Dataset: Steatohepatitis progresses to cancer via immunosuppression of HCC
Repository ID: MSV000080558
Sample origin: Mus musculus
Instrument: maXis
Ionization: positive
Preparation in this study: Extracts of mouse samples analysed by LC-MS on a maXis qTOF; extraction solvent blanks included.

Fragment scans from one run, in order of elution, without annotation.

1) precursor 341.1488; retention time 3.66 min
m/z|rel. int. (%)
341.1510|100.0
217.0786|29.2
339.2191|26.4
219.0630|15.7
323.1923|15.4
148.1140|14.8
325.1596|14.1
339.1406|14.1
227.1193|12.6
339.1765|12.3
229.1102|11.6
198.1510|11.3
218.0246|11.3
97.0628|11.0
137.0542|10.7
269.0727|10.7
136.0754|10.4
196.0837|10.1

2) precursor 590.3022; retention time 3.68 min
m/z|rel. int. (%)
213.1234|100.0
590.2972|89.3
360.1876|14.4
588.3441|12.5
214.1187|12.3
203.1201|11.9
587.3150|11.7
136.0736|11.3
249.1171|10.1
311.2107|10.1
378.1577|10.1
587.2587|9.5
231.1244|9.3
389.2535|8.9
475.2438|8.7
235.1426|8.5
407.2800|8.3
120.0777|8.1

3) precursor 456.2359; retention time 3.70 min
m/z|rel. int. (%)
116.0695|100.0
341.1739|41.7
454.2093|18.0
326.2373|17.6
342.1807|16.6
263.1382|16.3
210.1753|15.6
215.1110|14.2
147.1173|13.6
360.1939|13.6
135.0831|13.2
372.1049|13.2
239.1917|12.9
327.1298|12.9
214.1074|12.5
219.0339|12.5
239.1054|12.5
417.7206|12.5

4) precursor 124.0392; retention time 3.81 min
m/z|rel. int. (%)
124.0394|100.0
102.9667|4.6

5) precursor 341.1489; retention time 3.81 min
m/z|rel. int. (%)
341.1506|100.0
217.0732|32.0
183.0908|20.6
339.1412|20.3
339.1712|14.0
197.1005|11.7
274.0790|11.7
303.1660|11.4
325.1988|11.1
209.1615|10.6
245.1605|10.6
147.0682|10.3
120.0794|10.0
149.0170|8.6
275.0700|8.3
313.1482|8.3
329.3760|8.3
316.1875|8.0

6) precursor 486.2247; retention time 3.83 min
m/z|rel. int. (%)
484.3049|100.0
349.1405|96.2
203.0468|60.5
243.0834|54.2
345.1442|46.5
138.0914|36.3
261.0877|29.3
168.0748|28.7
185.1278|23.9
346.1463|19.8
289.1241|19.1
344.1969|18.2
350.1440|16.6
169.0690|16.2
126.1275|15.9
171.1121|15.3
182.0818|15.3
304.1217|15.3

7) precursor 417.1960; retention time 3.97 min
m/z|rel. int. (%)
319.2223|100.0
417.1961|71.6
180.1012|47.3
335.2213|40.3
277.1836|28.4
160.1152|27.4
399.1757|26.9
317.2038|26.4
161.0656|21.9
108.0471|21.4
401.1711|21.4
388.2623|20.9
351.1740|18.9
353.2261|18.4
203.1052|17.9
306.1257|17.4
163.0369|16.9
357.0712|16.9

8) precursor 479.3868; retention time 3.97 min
m/z|rel. int. (%)
479.3887|100.0
462.3601|31.5
443.3690|15.4
444.3528|13.0
372.1731|10.9
470.2112|10.7
454.1631|10.4
477.2588|10.4
461.3525|9.8
463.3626|9.6
283.0865|9.1
146.0930|8.3
357.1425|8.3
317.2231|8.0
477.1563|8.0
203.1064|7.8
367.1058|7.8
89.1060|7.6

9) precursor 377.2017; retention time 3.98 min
m/z|rel. int. (%)
277.2189|100.0
179.1432|30.6
295.2270|26.2
99.0800|23.3
161.1303|18.1
189.1133|15.5
151.1124|14.6
229.1201|14.6
331.2216|14.6
314.1711|14.0
163.1137|13.7
297.1884|13.1
81.0686|12.8
126.0914|12.8
296.2345|12.8
211.1736|12.0
227.1256|12.0
153.1293|11.7

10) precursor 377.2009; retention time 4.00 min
m/z|rel. int. (%)
277.2177|100.0
295.2252|93.1
171.1063|41.2
278.2187|33.5
151.1103|28.1
161.1269|25.8
125.0953|22.3
179.1426|21.9
99.0828|20.4
375.2498|20.0
109.0654|19.2
331.1700|18.5
296.2313|17.7
189.1123|17.3
355.0074|16.9
207.1427|16.1
250.2298|16.1
180.1516|15.4

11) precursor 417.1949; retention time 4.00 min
m/z|rel. int. (%)
319.2281|100.0
295.1439|38.8
417.1943|32.9
317.2141|28.0
399.1860|26.4
415.2351|25.6
320.2378|25.1
301.2147|23.2
160.1153|19.4
235.1257|18.6
338.1140|18.1
180.1080|16.2
353.2351|14.6
335.2198|14.0
318.2117|13.5
274.1903|12.9
299.1425|12.9
130.0608|12.4

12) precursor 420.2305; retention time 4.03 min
m/z|rel. int. (%)
295.1462|100.0
420.2318|65.5
320.2306|23.0
403.2437|21.1
235.1227|17.6
271.1485|11.7
401.2116|11.5
319.2094|10.5
338.1186|10.3
385.2502|9.6
299.1388|9.4
307.1635|9.0
296.1451|8.6
387.2650|8.4
339.1100|8.2
213.1061|7.9
339.2376|7.7
293.1210|7.3

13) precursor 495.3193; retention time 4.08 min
m/z|rel. int. (%)
213.1242|100.0
312.1955|22.8
184.0745|13.3
269.1994|6.6
214.1271|5.7
403.6617|5.6
380.2603|5.5
427.2031|4.8
425.2674|4.5
102.0519|4.4
326.1341|4.4
304.1609|4.3
451.1760|4.2

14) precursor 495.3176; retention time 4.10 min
m/z|rel. int. (%)
213.1246|100.0
214.1264|12.7
312.1967|10.9
389.1866|8.0
184.0736|7.3
285.1272|7.3
116.0710|7.0
86.0941|6.9
493.2328|6.8
131.0836|6.6
187.1080|6.5
123.1232|6.2
319.2326|6.2
480.2745|6.2
382.1290|5.5
455.2426|5.5
333.1819|5.4
430.1575|5.3

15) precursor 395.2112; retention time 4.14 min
m/z|rel. int. (%)
277.2190|100.0
189.1119|25.9
161.1359|20.4
295.2341|20.1
171.0991|19.5
395.2155|17.1
125.0954|16.5
393.2743|14.3
339.2179|14.0
278.2187|13.7
97.1027|13.1
107.0818|12.8
277.1802|12.2
179.1309|11.9
306.6692|11.9
313.1949|11.6
393.2402|11.6
117.0692|10.7

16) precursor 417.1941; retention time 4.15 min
m/z|rel. int. (%)
319.2234|100.0
399.1816|58.0
417.1919|51.2
317.2083|42.0
320.2259|21.5
301.2194|20.6
335.2183|18.7
415.3040|17.5
219.1475|16.0
176.1133|14.1
353.2567|13.5
175.1254|11.7
303.2180|11.7
133.0644|11.4
263.1428|11.4
400.1597|11.4
192.0801|10.7
383.2298|10.7

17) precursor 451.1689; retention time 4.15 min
m/z|rel. int. (%)
432.3091|100.0
449.2474|96.5
351.1812|85.8
333.1768|78.6
245.0821|75.0
449.1467|73.2
201.1209|71.5
368.1616|71.5
249.1425|67.9
366.7038|67.9
395.2959|67.9
85.8706|66.1
241.8557|66.1
269.1983|66.1
199.1503|64.3
143.0551|62.5
221.7448|60.8
223.1332|60.8

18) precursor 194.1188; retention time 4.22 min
m/z|rel. int. (%)
194.1198|100.0
135.0475|35.9
148.9883|22.7
93.9298|20.5
92.0463|14.6
170.9629|12.7
178.9863|12.3
131.0028|11.8
165.1232|11.8
140.9947|11.4
133.9802|8.2

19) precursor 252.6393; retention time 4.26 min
m/z|rel. int. (%)
241.1281|100.0
250.1317|31.2
223.1190|24.3
205.1059|22.8
153.0213|22.5
215.1186|21.7
242.1331|17.1
109.1006|16.2
190.0910|14.5
170.0786|11.8
192.9532|10.1
196.0378|10.1
196.2368|10.1
210.1078|10.1
140.0059|9.5
151.0596|9.5
167.1037|9.5
233.1168|9.5

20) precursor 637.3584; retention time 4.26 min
m/z|rel. int. (%)
466.2353|100.0
467.2408|83.2
591.3203|71.2
637.3603|55.3
592.3281|31.6
180.1021|27.4
343.1701|22.3
468.2466|22.0
447.2870|15.5
147.1219|14.3
439.2139|12.9
469.2449|11.7
482.2651|11.7
285.1268|10.5
360.1472|10.5
327.1422|10.3
398.1883|10.3
394.2066|9.8

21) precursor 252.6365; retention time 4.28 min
m/z|rel. int. (%)
250.1350|100.0
241.1318|90.5
232.1268|43.4
214.1128|41.2
223.1167|25.0
205.1008|22.6
196.0977|18.6
241.0955|15.7
177.1010|15.5
139.0109|12.8
239.0803|10.0
199.1100|9.7
101.0960|8.6
216.1010|8.6
232.0513|8.6
182.0905|8.2
191.0866|8.0
223.0761|8.0

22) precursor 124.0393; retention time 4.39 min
m/z|rel. int. (%)
124.0380|100.0
113.9636|15.4
83.0591|7.6
115.9688|7.4

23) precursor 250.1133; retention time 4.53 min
m/z|rel. int. (%)
250.1163|100.0
182.0501|88.4
203.1449|19.0
147.0830|8.6
241.1295|6.1
134.0440|5.1
175.1516|5.1
185.1319|5.0
165.0930|4.5
121.0669|4.2
142.0808|4.2
157.0147|4.0
191.1022|4.0
204.9910|4.0
150.0911|3.8
128.0444|3.5

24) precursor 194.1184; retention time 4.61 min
m/z|rel. int. (%)
194.1206|100.0
135.0421|25.2
76.9710|8.8
173.9117|7.8
144.9208|7.2
107.9616|6.9
107.0482|6.5

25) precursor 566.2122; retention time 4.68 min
m/z|rel. int. (%)
543.1961|100.0
427.2164|60.4
445.2273|45.5
525.1834|35.3
544.1975|20.5
409.2059|19.3
428.2213|15.9
446.2289|14.8
463.2426|11.8
545.1966|10.4
410.2198|7.2
355.2689|6.2
415.2193|4.9
526.1839|4.8
433.2332|4.1

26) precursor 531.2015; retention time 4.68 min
m/z|rel. int. (%)
531.1996|100.0
142.9388|93.3
411.2591|26.0
484.1835|19.9
529.3290|17.5
371.2584|9.1
412.2556|8.9
450.3170|8.9
266.2211|7.9
357.2058|7.3
234.1423|7.1
467.2321|7.1
182.1032|6.9
204.1086|6.9
234.0971|6.7
372.2704|6.7
218.0927|6.5
436.2457|6.5

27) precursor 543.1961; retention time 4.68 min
m/z|rel. int. (%)
543.1949|100.0
427.2175|58.9
498.5050|46.9
445.2196|42.3
525.1782|41.9
443.2065|28.6
371.2612|25.7
509.9986|23.2
529.2213|23.2
541.1599|22.8
431.2388|22.0
118.0844|21.6
428.2220|19.9
413.2328|19.1
507.5001|18.3
215.1172|17.8
540.3707|16.6
410.1783|16.2

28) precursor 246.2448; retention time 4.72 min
m/z|rel. int. (%)
246.2454|100.0
186.0911|7.3
192.1231|7.3
217.1418|6.9
226.1076|6.9
228.1183|6.9
235.1096|5.5
143.0860|5.1
185.0766|5.1
149.0140|4.9
223.1517|4.9
163.1499|4.7
131.0036|4.5
131.9810|4.5
147.0791|4.5
201.1672|4.5
95.0873|4.3
228.2341|4.1

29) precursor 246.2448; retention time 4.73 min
m/z|rel. int. (%)
246.2463|100.0
224.1263|16.7
121.8487|9.7
244.1231|9.7
240.1127|9.4
226.1052|8.8
242.1319|8.5
105.0698|7.9
185.0654|7.6
233.1286|7.3
161.1310|7.0
92.8735|6.2
228.2343|6.2
209.0908|5.9
165.9892|5.0
150.8297|4.4

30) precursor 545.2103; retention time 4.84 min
m/z|rel. int. (%)
545.2045|100.0
355.2657|82.8
411.2196|62.4
429.2345|62.4
527.2014|53.8
429.3011|47.7
498.4879|41.6
393.2074|31.5
478.2161|27.2
427.1975|25.8
356.2675|22.6
507.4926|22.2
447.2438|21.1
528.2094|19.7
373.2747|18.3
409.1872|17.2
543.1600|17.2
157.1002|16.5

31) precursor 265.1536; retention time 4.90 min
m/z|rel. int. (%)
224.1253|100.0
233.1299|74.3
215.1234|70.6
254.1457|61.1
263.1502|42.2
242.1279|40.6
245.1429|32.1
107.0838|31.1
210.0451|24.0
253.1398|23.3
186.0635|19.9
170.0769|17.9
234.1336|17.6
243.1404|17.6
244.7718|17.6
236.1375|17.2
237.1263|17.2
181.0537|16.2

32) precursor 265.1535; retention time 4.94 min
m/z|rel. int. (%)
233.1311|100.0
254.1490|56.4
224.1254|49.0
251.1403|23.1
242.1338|22.6
263.1514|18.8
215.1221|16.4
245.1415|13.3
170.0739|12.1
197.1083|12.0
206.1163|11.5
167.0382|8.7
107.0842|8.5
260.1566|8.5
144.1034|8.2
221.0726|7.7
160.0569|7.2
172.0572|7.2

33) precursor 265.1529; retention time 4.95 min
m/z|rel. int. (%)
254.1462|100.0
233.1366|36.5
242.1339|35.9
251.1452|31.2
224.1315|28.6
215.1193|26.6
95.0839|26.0
263.1588|24.0
232.1225|23.4
206.1139|22.9
253.8675|22.9
171.1311|20.3
146.0941|19.3
247.1425|18.2
119.0154|17.2
234.1332|17.2
139.1114|16.7
152.0698|16.7

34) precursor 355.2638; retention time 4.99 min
m/z|rel. int. (%)
355.2608|100.0
353.2374|43.8
105.0715|15.1
328.2090|14.9
131.0846|12.4
336.1801|12.2
215.1795|11.6
81.0671|10.8
274.2269|10.8
259.1666|10.5
187.1522|9.7
293.1458|9.7
157.1232|9.5
120.0858|8.9
95.0824|8.1
302.1597|8.1
277.1959|7.8
295.0907|7.8

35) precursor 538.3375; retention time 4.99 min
m/z|rel. int. (%)
484.3081|100.0
148.0623|68.8
502.3182|66.1
337.2538|65.0
520.3323|64.8
538.3444|56.4
301.1580|38.2
338.2564|34.9
512.2663|33.6
130.0489|32.8
448.2545|32.0
485.2981|29.0
227.1794|26.3
319.2487|24.2
357.2846|22.9
229.1587|20.4
535.3541|18.5
197.1269|16.1

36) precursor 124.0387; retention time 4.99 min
m/z|rel. int. (%)
124.0387|100.0
78.0318|3.5

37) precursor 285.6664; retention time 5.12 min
m/z|rel. int. (%)
233.1298|100.0
224.1261|70.8
215.1224|68.9
242.1396|50.1
274.1586|43.0
251.1423|40.8
260.1491|39.6
206.1130|27.0
263.1545|22.8
272.1577|20.4
254.1452|15.3
252.2361|11.8
178.0963|9.7
153.0220|9.3
97.9877|8.5
275.1622|7.9
283.1583|7.9
109.0996|7.8

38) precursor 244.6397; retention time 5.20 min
m/z|rel. int. (%)
233.1300|100.0
242.1367|63.9
224.1248|61.0
215.1174|31.2
206.1151|22.8
201.1622|12.3
225.1309|12.0
241.1258|10.4
119.0894|8.5
197.1068|7.9
243.1166|7.9
223.1168|6.7
112.9920|6.2
181.1077|6.2
135.8186|5.5
242.1018|5.5
239.7720|5.3
191.1020|5.1

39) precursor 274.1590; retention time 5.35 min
m/z|rel. int. (%)
263.1480|100.0
233.1296|81.0
224.1223|75.2
215.1250|65.7
131.9740|64.7
178.0995|38.1
259.1291|36.2
221.0903|32.4
195.1438|29.5
253.7553|29.5
256.1642|29.5
166.0624|28.6
171.1353|26.7
229.1188|26.7
234.1371|26.7
271.1522|26.7
194.0038|25.7
225.1243|25.7

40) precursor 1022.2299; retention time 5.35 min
m/z|rel. int. (%)
373.2752|100.0
355.2649|83.4
391.2862|73.3
817.5829|67.4
818.5876|42.7
356.2689|20.9
374.2773|18.7
392.2880|12.1
337.2571|9.3
819.5927|8.2
375.2787|5.2
357.2730|4.9

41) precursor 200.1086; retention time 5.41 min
m/z|rel. int. (%)
200.1098|100.0
109.0547|20.9
156.0640|12.4
144.0302|9.1
172.0802|8.5
107.0714|7.8
99.9319|7.2
180.0975|7.2
182.9494|7.2
181.9874|6.9
124.9604|6.5
174.9966|6.5
158.0058|6.2

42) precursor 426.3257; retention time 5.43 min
m/z|rel. int. (%)
355.2676|100.0
373.2779|63.2
371.2533|31.2
389.2721|29.4
353.2475|25.4
391.2808|23.9
356.2721|20.6
424.2846|20.6
374.2794|18.8
424.2525|16.2
426.3241|15.4
295.2083|15.1
215.1737|14.3
279.1708|14.0
377.1526|13.2
338.2633|12.9
354.1433|12.9
384.4524|12.5

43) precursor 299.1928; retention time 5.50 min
m/z|rel. int. (%)
299.1953|100.0
283.1744|23.6
95.0866|22.4
163.1464|14.5
109.0912|14.1
110.0737|12.9
284.1790|11.9
156.0775|11.4
276.1599|11.4
93.0680|10.7
215.1888|10.5
275.1329|10.0
224.1756|9.3
297.2459|8.8
135.1208|8.6
286.1455|8.6
179.1825|8.3
187.1542|7.6

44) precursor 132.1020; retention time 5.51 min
m/z|rel. int. (%)
86.0949|100.0
132.1020|72.6

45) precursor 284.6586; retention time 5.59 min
m/z|rel. int. (%)
232.1264|100.0
223.1171|70.3
262.1425|44.1
253.1366|40.9
214.1153|38.0
241.1293|34.5
274.1492|19.5
267.1124|17.9
271.1469|16.6
119.0806|16.3
273.1500|16.3
158.0715|15.0
197.2501|14.7
224.1250|14.4
267.7700|14.4
183.0014|13.7
263.1514|11.8
239.0626|11.5

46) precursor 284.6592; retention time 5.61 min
m/z|rel. int. (%)
232.1226|100.0
214.1118|78.2
223.1153|73.2
241.1294|64.8
224.1243|58.4
262.1470|56.3
253.1395|47.2
273.1435|35.2
217.0560|31.0
177.0181|27.5
208.1134|27.5
210.1158|27.5
214.0741|26.8
197.0258|25.3
217.1112|24.6
179.1032|23.9
269.1134|23.9
186.1049|23.2

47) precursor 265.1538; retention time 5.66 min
m/z|rel. int. (%)
224.1263|100.0
254.1471|72.9
242.1380|70.4
233.1303|42.5
263.1519|37.3
215.1192|31.7
206.1178|27.9
241.1314|18.4
190.0948|16.2
197.1059|14.8
170.0766|13.6
183.0854|13.2
251.1349|11.0
245.0879|10.6
171.0342|10.0
187.0890|9.6
170.1166|9.4
189.0923|9.4

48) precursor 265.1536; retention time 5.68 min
m/z|rel. int. (%)
224.1250|100.0
233.1334|88.6
242.1364|51.0
254.1472|50.1
215.1208|38.5
263.1499|27.7
206.1161|22.6
251.1404|16.7
211.0608|14.0
234.1330|13.0
197.1117|11.9
256.1429|11.3
171.1179|9.9
203.1016|9.9
185.0519|9.5
134.1082|9.4
147.0631|9.1
81.0689|8.9

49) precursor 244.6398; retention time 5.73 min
m/z|rel. int. (%)
233.1330|100.0
242.1384|38.7
224.1281|36.6
215.1256|21.6
243.1380|10.8
211.0706|7.5
177.0877|6.9
197.0587|6.0
184.1213|5.9
197.1105|5.9
217.0666|5.9
174.0919|5.7
171.0297|5.5
145.0970|4.9
157.1059|4.9
224.0941|4.8
221.0459|4.4
239.1872|4.4

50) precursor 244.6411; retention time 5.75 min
m/z|rel. int. (%)
233.1306|100.0
224.1290|86.1
242.1386|61.5
215.1238|35.9
213.1051|29.9
222.9993|20.3
170.0800|16.5
232.1370|15.6
224.0845|13.0
241.1343|13.0
206.1186|12.5
112.0471|12.1
184.1294|12.1
175.0302|11.7
204.0285|11.7
116.9836|10.4
205.0333|10.4
223.1172|10.4

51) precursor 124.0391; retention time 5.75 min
m/z|rel. int. (%)
124.0382|100.0
84.9582|5.9

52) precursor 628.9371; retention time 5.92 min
m/z|rel. int. (%)
357.2801|100.0
449.2581|48.8
431.2485|33.2
358.2821|25.5
413.2327|19.6
414.2352|11.4
432.2535|11.4
395.2223|9.0
359.2978|8.1
450.2606|6.9
627.4076|6.9
163.1420|6.5
161.1363|5.7
173.1354|5.2
453.2501|5.2
81.0670|4.9
247.1653|4.9
133.0986|4.6

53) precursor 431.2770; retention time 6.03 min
m/z|rel. int. (%)
431.2761|100.0
429.2627|22.6
159.1179|17.6
413.3003|15.5
107.0854|14.0
412.2987|13.4
403.2620|13.2
415.2950|11.8
285.1864|11.6
185.1320|11.1
299.2747|10.8
123.0826|10.5
137.0432|10.5
152.0588|10.5
157.0630|10.3
322.3378|9.7
373.8602|9.7
123.1220|9.5

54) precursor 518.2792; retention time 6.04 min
m/z|rel. int. (%)
495.2634|100.0
449.2583|81.2
413.2348|81.0
395.2310|60.8
467.2605|46.0
493.2469|45.2
465.2523|41.2
431.2480|39.2
447.2458|34.1
432.2561|33.5
414.2408|25.6
468.2664|25.3
450.2637|25.0
466.2634|24.1
477.2338|23.6
496.2525|19.3
515.2772|17.0
429.2369|16.8

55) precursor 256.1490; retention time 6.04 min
m/z|rel. int. (%)
237.0902|100.0
221.0848|78.8
164.0292|59.1
237.1481|59.1
93.0689|57.6
196.1458|53.0
225.1292|50.0
111.0667|48.5
211.1131|48.5
181.0879|45.5
216.0714|45.5
116.0695|43.9
236.1459|43.9
237.1180|43.9
174.9636|42.4
213.1084|42.4
215.1198|42.4
232.0705|42.4

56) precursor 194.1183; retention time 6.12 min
m/z|rel. int. (%)
194.1197|100.0
135.0460|43.3
129.1429|15.5
152.9366|12.6
177.1136|12.3
154.9693|10.5
135.0207|10.1
152.0829|9.4
170.0588|9.4
141.0237|7.9
153.9430|7.6
187.9912|6.9

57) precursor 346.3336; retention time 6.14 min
m/z|rel. int. (%)
346.3363|100.0
310.3167|56.6
330.2172|14.5
329.3255|14.1
323.2582|11.4
299.1723|11.1
290.2350|10.5
271.0634|10.2
276.1182|10.2
135.1245|9.8
237.1709|9.8
292.2986|9.5
265.1436|9.2
332.7284|8.6
83.0831|8.3
129.0645|8.3
280.2936|8.3
111.0798|8.0

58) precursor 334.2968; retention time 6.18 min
m/z|rel. int. (%)
334.2931|100.0
136.0533|29.6
316.2899|28.3
245.1988|19.4
317.2230|17.8
104.1114|16.2
227.0992|15.0
264.9366|15.0
303.1036|15.0
298.2759|14.6
222.0725|13.8
232.1100|13.8
123.0794|13.0
212.2346|12.5
284.0537|12.5
315.2386|12.5
189.1182|12.1
163.1451|11.7

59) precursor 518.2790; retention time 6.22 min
m/z|rel. int. (%)
431.2479|100.0
495.2654|90.2
449.2595|62.1
413.2385|52.5
395.2277|47.6
467.2727|40.2
496.2680|27.9
450.2641|21.2
468.2708|21.1
432.2542|20.1
396.2382|19.4
414.2448|16.1
497.2758|10.9
371.2638|10.8
477.2531|8.2
518.2766|8.2
119.0853|7.6
503.3484|7.2

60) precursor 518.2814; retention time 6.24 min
m/z|rel. int. (%)
495.2641|100.0
413.2374|48.5
431.2487|39.6
449.2587|30.3
395.2266|23.2
467.2700|22.4
496.2663|17.6
477.2553|11.3
497.2773|9.9
414.2440|8.0
432.2525|7.1
450.2631|6.3
373.2829|5.2
355.2609|4.5
515.3070|4.5
